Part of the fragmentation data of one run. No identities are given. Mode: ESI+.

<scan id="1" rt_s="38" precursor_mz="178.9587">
<peak_list>
  <pt Mz="97.1223" ab="428"/>
  <pt Mz="101.0034" ab="999"/>
  <pt Mz="117.0347" ab="361"/>
  <pt Mz="120.9665" ab="48"/>
  <pt Mz="134.9398" ab="371"/>
  <pt Mz="135.0462" ab="533"/>
</peak_list>
</scan>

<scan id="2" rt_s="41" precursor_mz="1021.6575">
<peak_list>
  <pt Mz="351.9177" ab="431"/>
  <pt Mz="351.9550" ab="200"/>
  <pt Mz="411.3406" ab="473"/>
  <pt Mz="419.1640" ab="189"/>
  <pt Mz="460.4195" ab="315"/>
  <pt Mz="606.7975" ab="389"/>
  <pt Mz="628.9960" ab="410"/>
  <pt Mz="653.0820" ab="263"/>
  <pt Mz="661.6855" ab="168"/>
  <pt Mz="666.2807" ab="252"/>
  <pt Mz="762.3468" ab="315"/>
  <pt Mz="791.8619" ab="137"/>
  <pt Mz="795.8491" ab="305"/>
  <pt Mz="817.5556" ab="389"/>
  <pt Mz="840.6157" ab="431"/>
  <pt Mz="878.5009" ab="189"/>
  <pt Mz="915.8293" ab="347"/>
  <pt Mz="920.6662" ab="294"/>
  <pt Mz="943.9986" ab="999"/>
  <pt Mz="944.9745" ab="294"/>
  <pt Mz="945.0173" ab="337"/>
  <pt Mz="945.2437" ab="116"/>
  <pt Mz="946.4863" ab="200"/>
  <pt Mz="974.4023" ab="53"/>
</peak_list>
</scan>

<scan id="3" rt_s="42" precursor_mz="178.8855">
<peak_list>
  <pt Mz="101.0035" ab="999"/>
  <pt Mz="102.6738" ab="291"/>
  <pt Mz="103.0270" ab="400"/>
  <pt Mz="139.9799" ab="363"/>
</peak_list>
</scan>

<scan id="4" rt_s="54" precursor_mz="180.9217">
<peak_list>
  <pt Mz="95.9684" ab="446"/>
  <pt Mz="101.0020" ab="999"/>
  <pt Mz="113.9695" ab="542"/>
  <pt Mz="119.9463" ab="361"/>
  <pt Mz="128.0659" ab="425"/>
  <pt Mz="167.0444" ab="330"/>
</peak_list>
</scan>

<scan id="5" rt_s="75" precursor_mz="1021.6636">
<peak_list>
  <pt Mz="202.8300" ab="189"/>
  <pt Mz="242.9536" ab="305"/>
  <pt Mz="476.7780" ab="210"/>
  <pt Mz="491.8140" ab="53"/>
  <pt Mz="545.9778" ab="137"/>
  <pt Mz="621.2186" ab="358"/>
  <pt Mz="675.7570" ab="200"/>
  <pt Mz="720.7595" ab="179"/>
  <pt Mz="727.2448" ab="53"/>
  <pt Mz="817.7722" ab="284"/>
  <pt Mz="843.0934" ab="179"/>
  <pt Mz="856.6821" ab="442"/>
  <pt Mz="926.7518" ab="210"/>
  <pt Mz="943.9557" ab="315"/>
  <pt Mz="944.0044" ab="999"/>
  <pt Mz="944.9842" ab="305"/>
  <pt Mz="946.0092" ab="326"/>
  <pt Mz="970.5980" ab="242"/>
  <pt Mz="1008.3982" ab="105"/>
</peak_list>
</scan>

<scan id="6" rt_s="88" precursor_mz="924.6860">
<peak_list>
  <pt Mz="95.0154" ab="29"/>
  <pt Mz="167.0342" ab="27"/>
  <pt Mz="175.9837" ab="21"/>
  <pt Mz="247.9331" ab="25"/>
  <pt Mz="289.1100" ab="27"/>
  <pt Mz="329.9693" ab="22"/>
  <pt Mz="330.9824" ab="24"/>
  <pt Mz="339.9462" ab="22"/>
  <pt Mz="401.1509" ab="22"/>
  <pt Mz="411.9214" ab="24"/>
  <pt Mz="413.9287" ab="22"/>
  <pt Mz="453.9489" ab="62"/>
  <pt Mz="454.9467" ab="40"/>
  <pt Mz="470.9326" ab="24"/>
  <pt Mz="485.4776" ab="28"/>
  <pt Mz="526.7015" ab="31"/>
  <pt Mz="562.8564" ab="26"/>
  <pt Mz="565.9554" ab="30"/>
  <pt Mz="609.9882" ab="22"/>
  <pt Mz="677.9786" ab="93"/>
  <pt Mz="769.9742" ab="22"/>
  <pt Mz="789.9835" ab="104"/>
  <pt Mz="790.9599" ab="41"/>
  <pt Mz="860.2375" ab="22"/>
  <pt Mz="922.0074" ab="999"/>
  <pt Mz="922.6890" ab="22"/>
  <pt Mz="923.0100" ab="303"/>
  <pt Mz="923.1675" ab="26"/>
</peak_list>
</scan>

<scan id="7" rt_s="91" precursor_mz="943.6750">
<peak_list>
  <pt Mz="112.1137" ab="98"/>
  <pt Mz="187.8639" ab="98"/>
  <pt Mz="339.0184" ab="196"/>
  <pt Mz="398.8146" ab="901"/>
  <pt Mz="558.7750" ab="431"/>
  <pt Mz="639.9728" ab="333"/>
  <pt Mz="647.7410" ab="999"/>
  <pt Mz="669.7728" ab="490"/>
  <pt Mz="696.6935" ab="568"/>
  <pt Mz="750.7078" ab="784"/>
  <pt Mz="757.7534" ab="529"/>
  <pt Mz="757.9232" ab="803"/>
</peak_list>
</scan>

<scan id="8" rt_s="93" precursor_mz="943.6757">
<peak_list>
  <pt Mz="133.9750" ab="646"/>
  <pt Mz="310.9037" ab="489"/>
  <pt Mz="406.8756" ab="627"/>
  <pt Mz="416.8399" ab="470"/>
  <pt Mz="424.0592" ab="98"/>
  <pt Mz="459.6974" ab="999"/>
  <pt Mz="498.4738" ab="588"/>
  <pt Mz="517.6874" ab="431"/>
  <pt Mz="627.6132" ab="431"/>
  <pt Mz="628.5908" ab="529"/>
  <pt Mz="649.7437" ab="176"/>
  <pt Mz="650.4033" ab="372"/>
  <pt Mz="652.0184" ab="196"/>
  <pt Mz="740.7289" ab="235"/>
  <pt Mz="816.7408" ab="607"/>
  <pt Mz="856.3427" ab="588"/>
  <pt Mz="902.0093" ab="489"/>
  <pt Mz="922.0121" ab="352"/>
</peak_list>
</scan>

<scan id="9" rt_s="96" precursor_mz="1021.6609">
<peak_list>
  <pt Mz="101.0047" ab="337"/>
  <pt Mz="107.9634" ab="467"/>
  <pt Mz="231.0658" ab="434"/>
  <pt Mz="466.8001" ab="348"/>
  <pt Mz="502.7983" ab="348"/>
  <pt Mz="551.4459" ab="337"/>
  <pt Mz="560.4183" ab="423"/>
  <pt Mz="616.8652" ab="434"/>
  <pt Mz="637.7712" ab="326"/>
  <pt Mz="676.9778" ab="250"/>
  <pt Mz="692.7385" ab="500"/>
  <pt Mz="717.0713" ab="348"/>
  <pt Mz="717.1086" ab="195"/>
  <pt Mz="737.3533" ab="391"/>
  <pt Mz="819.2518" ab="489"/>
  <pt Mz="850.5813" ab="445"/>
  <pt Mz="855.7086" ab="109"/>
  <pt Mz="943.9671" ab="999"/>
  <pt Mz="944.0032" ab="500"/>
  <pt Mz="944.8332" ab="358"/>
  <pt Mz="945.0041" ab="326"/>
  <pt Mz="945.0234" ab="369"/>
  <pt Mz="946.0327" ab="304"/>
  <pt Mz="949.1358" ab="109"/>
  <pt Mz="982.7008" ab="195"/>
</peak_list>
</scan>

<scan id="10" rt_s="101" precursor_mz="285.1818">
<peak_list>
  <pt Mz="134.9813" ab="999"/>
  <pt Mz="136.0982" ab="416"/>
  <pt Mz="159.9521" ab="395"/>
  <pt Mz="196.9879" ab="416"/>
  <pt Mz="214.9940" ab="260"/>
</peak_list>
</scan>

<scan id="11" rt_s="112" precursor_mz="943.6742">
<peak_list>
  <pt Mz="107.9677" ab="200"/>
  <pt Mz="137.1361" ab="836"/>
  <pt Mz="181.0820" ab="545"/>
  <pt Mz="453.9545" ab="436"/>
  <pt Mz="456.4735" ab="91"/>
  <pt Mz="492.9930" ab="926"/>
  <pt Mz="547.9792" ab="654"/>
  <pt Mz="610.6874" ab="454"/>
  <pt Mz="669.7684" ab="436"/>
  <pt Mz="682.7646" ab="999"/>
  <pt Mz="766.7549" ab="218"/>
  <pt Mz="784.7039" ab="618"/>
  <pt Mz="829.8424" ab="581"/>
  <pt Mz="902.0107" ab="581"/>
</peak_list>
</scan>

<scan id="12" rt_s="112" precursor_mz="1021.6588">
<peak_list>
  <pt Mz="154.1016" ab="349"/>
  <pt Mz="198.1239" ab="475"/>
  <pt Mz="199.9969" ab="49"/>
  <pt Mz="628.5968" ab="49"/>
  <pt Mz="650.1861" ab="184"/>
  <pt Mz="817.8061" ab="49"/>
  <pt Mz="824.8104" ab="213"/>
  <pt Mz="840.9274" ab="155"/>
  <pt Mz="889.6323" ab="223"/>
  <pt Mz="921.7537" ab="136"/>
  <pt Mz="943.9973" ab="999"/>
  <pt Mz="944.9868" ab="524"/>
  <pt Mz="945.4519" ab="107"/>
  <pt Mz="945.6844" ab="116"/>
  <pt Mz="948.5142" ab="194"/>
  <pt Mz="950.6793" ab="78"/>
  <pt Mz="979.9707" ab="165"/>
</peak_list>
</scan>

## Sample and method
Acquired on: maXis
Preparation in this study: Compounds diluted from 10 mM DMSO stock into methanol to 10 µM; Kinetex C18 column, 7 min water-acetonitrile gradient with 0.1% formic acid, Bruker maXis qTOF, positive ESI, data-dependent MS/MS.
Sample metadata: method: Bruker maXis qTOF, C18, positive ESI, data-dependent MS/MS; extract: methanol; material: 3-Methoxy-dictamnine-4-(2,3,4-trimethoxy)-benzoic acid; run type: standard
Dataset: Pretwick Phytochemical Library (NIH)
